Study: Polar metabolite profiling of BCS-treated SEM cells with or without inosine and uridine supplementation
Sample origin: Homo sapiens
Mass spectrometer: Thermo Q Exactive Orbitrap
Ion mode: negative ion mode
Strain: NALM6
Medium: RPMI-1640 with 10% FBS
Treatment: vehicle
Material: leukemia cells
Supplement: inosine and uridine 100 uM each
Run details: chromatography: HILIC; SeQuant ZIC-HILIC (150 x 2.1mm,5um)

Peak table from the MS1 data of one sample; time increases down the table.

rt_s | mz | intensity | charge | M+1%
372 | 407.064 | 4.9e5 | - | -
372 | 172.031 | 4.7e5 | - | -
372 | 116.037 | 4.4e5 | - | -
372 | 493.064 | 4.1e5 | - | -
372 | 389.053 | 3.6e5 | - | -
372 | 345.064 | 3.0e5 | - | -
372 | 291.053 | 2.9e5 | - | -
372 | 475.053 | 2.5e5 | - | -
372 | 359.062 | 2.2e5 | - | -
372 | 317.051 | 2.1e5 | - | -
372 | 395.045 | 2.1e5 | - | -
372 | 124.005 | 2.0e5 | - | -
372 | 115.041 | 1.9e5 | - | -
372 | 115.078 | 1.7e5 | - | -
372 | 277.975 | 1.3e5 | - | -
374 | 518.963 | 1.2e6 | 1 | 24
374 | 365.036 | 1.1e6 | 1 | 18
374 | 333.047 | 1.1e6 | - | -
374 | 274.025 | 8.8e5 | - | -
374 | 291.036 | 8.1e5 | - | -
374 | 319.048 | 7.0e5 | - | -
374 | 447.059 | 6.9e5 | - | -
374 | 189.041 | 6.4e5 | - | -
374 | 377.053 | 5.4e5 | - | -
374 | 431.064 | 5.0e5 | - | -
374 | 203.057 | 4.4e5 | - | -
374 | 203.021 | 4.3e5 | - | -
374 | 315.036 | 4.0e5 | - | -
374 | 428.933 | 3.6e5 | - | -
374 | 364.042 | 3.3e5 | - | -
374 | 439.046 | 3.2e5 | - | -
374 | 699.011 | 3.1e5 | - | -
374 | 256.046 | 3.0e5 | - | -
374 | 290.032 | 2.9e5 | - | -
374 | 422.996 | 2.8e5 | - | -
374 | 274.057 | 2.7e5 | - | -
374 | 444.965 | 2.5e5 | - | -
374 | 657.035 | 2.2e5 | - | -
374 | 284.041 | 2.1e5 | - | -
374 | 784.154 | 1.9e5 | - | -
374 | 185.010 | 1.9e5 | - | -
374 | 502.052 | 1.8e5 | - | -
374 | 165.998 | 1.8e5 | - | -
374 | 375.038 | 1.7e5 | - | -
374 | 189.053 | 1.5e5 | - | -
375 | 161.010 | 6.0e5 | - | -
375 | 465.069 | 5.3e5 | - | -
375 | 133.016 | 5.1e5 | - | -
375 | 154.982 | 3.4e5 | - | -
375 | 347.043 | 2.9e5 | - | -
375 | 377.073 | 2.8e5 | - | -
375 | 203.068 | 2.7e5 | - | -
375 | 361.058 | 2.5e5 | - | -
375 | 353.975 | 2.0e5 | - | -
375 | 184.980 | 1.9e5 | - | -
375 | 517.100 | 1.8e5 | - | -
375 | 121.001 | 1.8e5 | - | -
375 | 212.975 | 1.6e5 | - | -
375 | 145.052 | 1.4e5 | - | -
376 | 207.052 | 9.0e5 | - | -
376 | 201.982 | 6.8e5 | - | -
376 | 372.026 | 2.4e5 | - | -
376 | 389.073 | 2.0e5 | - | -
376 | 373.077 | 1.8e5 | - | -
376 | 127.041 | 1.5e5 | - | -
377 | 265.056 | 1.5e6 | 1 | 13
377 | 203.038 | 8.5e5 | - | -
377 | 88.004 | 6.6e5 | - | -
377 | 188.026 | 5.2e5 | - | -
377 | 126.021 | 4.3e5 | - | -
377 | 304.067 | 3.6e5 | - | -
377 | 495.063 | 3.5e5 | - | -
377 | 125.026 | 3.5e5 | - | -
377 | 425.057 | 3.4e5 | - | -
377 | 535.111 | 2.7e5 | - | -
377 | 237.062 | 2.5e5 | - | -
377 | 74.025 | 2.4e5 | - | -
377 | 202.041 | 2.3e5 | - | -
377 | 273.025 | 2.3e5 | - | -
377 | 199.026 | 2.2e5 | - | -
377 | 151.052 | 2.1e5 | - | -
377 | 431.094 | 2.0e5 | - | -
377 | 286.919 | 1.8e5 | - | -
377 | 140.000 | 1.6e5 | - | -
378 | 382.965 | 1.4e6 | 1 | 16
378 | 71.014 | 9.3e5 | - | -
378 | 247.046 | 5.5e5 | - | -
378 | 351.960 | 4.8e5 | - | -
378 | 191.011 | 4.3e5 | - | -
378 | 321.001 | 2.7e5 | - | -
378 | 215.068 | 2.5e5 | - | -
378 | 73.029 | 2.3e5 | - | -
378 | 129.015 | 2.3e5 | - | -
378 | 573.091 | 2.1e5 | - | -
378 | 137.026 | 1.9e5 | - | -
378 | 280.069 | 1.9e5 | - | -
378 | 291.008 | 1.4e5 | - | -
378 | 417.067 | 1.4e5 | - | -
379 | 87.009 | 1.4e6 | - | -
379 | 305.051 | 9.6e5 | - | -
